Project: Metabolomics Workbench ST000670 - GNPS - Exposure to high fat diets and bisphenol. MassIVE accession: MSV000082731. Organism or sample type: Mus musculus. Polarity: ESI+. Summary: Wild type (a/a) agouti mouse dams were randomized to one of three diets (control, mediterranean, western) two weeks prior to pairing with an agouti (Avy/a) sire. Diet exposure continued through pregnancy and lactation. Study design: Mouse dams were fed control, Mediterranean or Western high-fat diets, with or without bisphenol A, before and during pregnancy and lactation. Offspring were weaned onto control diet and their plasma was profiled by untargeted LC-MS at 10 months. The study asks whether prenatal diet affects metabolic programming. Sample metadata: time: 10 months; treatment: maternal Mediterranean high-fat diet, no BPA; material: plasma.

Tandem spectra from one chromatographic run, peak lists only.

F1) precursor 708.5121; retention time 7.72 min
-----
> 184.072/1
> 439.206/2
> 495.268/14
> 549.603/1
> 551.331/17
> 607.392/38
> 641.513/2
> 663.456/63
> 665.463/2
> 665.513/5
> 667.252/2
> 685.440/20
> 703.575/5
> 708.514/100
-----

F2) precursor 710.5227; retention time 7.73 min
-----
> 383.142/4
> 439.206/7
> 495.268/39
> 551.333/45
> 553.339/4
> 607.394/57
> 608.407/3
> 609.398/6
> 641.512/3
> 663.454/100
> 664.457/2
> 665.463/22
> 667.242/4
> 669.226/2
> 685.438/11
> 693.559/3
> 703.579/3
> 708.272/4
> 708.513/98
> 708.577/2
> 708.600/2
> 710.521/28
-----

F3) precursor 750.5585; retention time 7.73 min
-----
> 88.113/15
> 579.538/5
> 580.539/6
> 720.558/3
> 721.511/96
> 750.562/100
-----

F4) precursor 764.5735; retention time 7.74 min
-----
> 102.128/7
> 184.073/16
> 185.077/5
> 186.079/2
> 579.537/11
> 580.544/3
> 607.383/2
> 663.458/4
> 721.508/44
> 750.561/100
> 750.629/8
-----

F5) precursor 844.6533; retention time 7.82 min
-----
> 184.073/5
> 652.601/31
> 776.592/48
> 785.542/8
> 786.601/32
> 835.667/100
-----

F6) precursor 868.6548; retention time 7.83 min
-----
> 184.072/26
> 185.076/3
> 652.597/4
> 661.556/4
> 776.587/6
> 781.598/2
> 785.546/16
> 786.602/42
> 809.549/7
> 810.600/100
> 835.664/16
> 844.621/64
-----

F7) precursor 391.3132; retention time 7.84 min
-----
> 71.087/3
> 149.024/100
> 167.034/14
> 279.160/6
-----

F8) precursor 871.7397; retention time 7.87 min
-----
> 184.073/21
> 812.566/7
> 813.687/100
> 840.649/31
> 871.741/15
-----

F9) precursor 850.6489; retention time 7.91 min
-----
> 184.074/55
> 185.077/4
> 361.274/3
> 665.589/36
> 791.635/3
> 792.639/18
> 806.630/100
-----

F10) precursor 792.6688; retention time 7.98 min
-----
> 184.073/87
> 185.076/21
> 186.077/8
> 264.269/32
> 612.607/14
> 614.624/4
> 630.621/7
> 641.586/100
> 782.596/75
> 790.113/6
-----

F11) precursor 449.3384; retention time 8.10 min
-----
> 59.062/100
> 149.024/37
> 167.035/12
> 261.144/6
> 279.154/9
> 339.289/24
> 339.342/4
> 391.288/48
> 436.341/46
> 436.364/2
> 449.339/37
-----

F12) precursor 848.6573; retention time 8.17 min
-----
> 184.073/11
> 264.270/2
> 600.614/3
> 618.622/7
> 649.517/10
> 651.651/2
> 652.654/2
> 669.661/3
> 670.668/5
> 773.515/9
> 780.674/17
> 789.576/5
> 790.634/7
> 798.676/3
> 831.744/3
> 832.585/72
> 832.672/19
> 848.656/100
-----
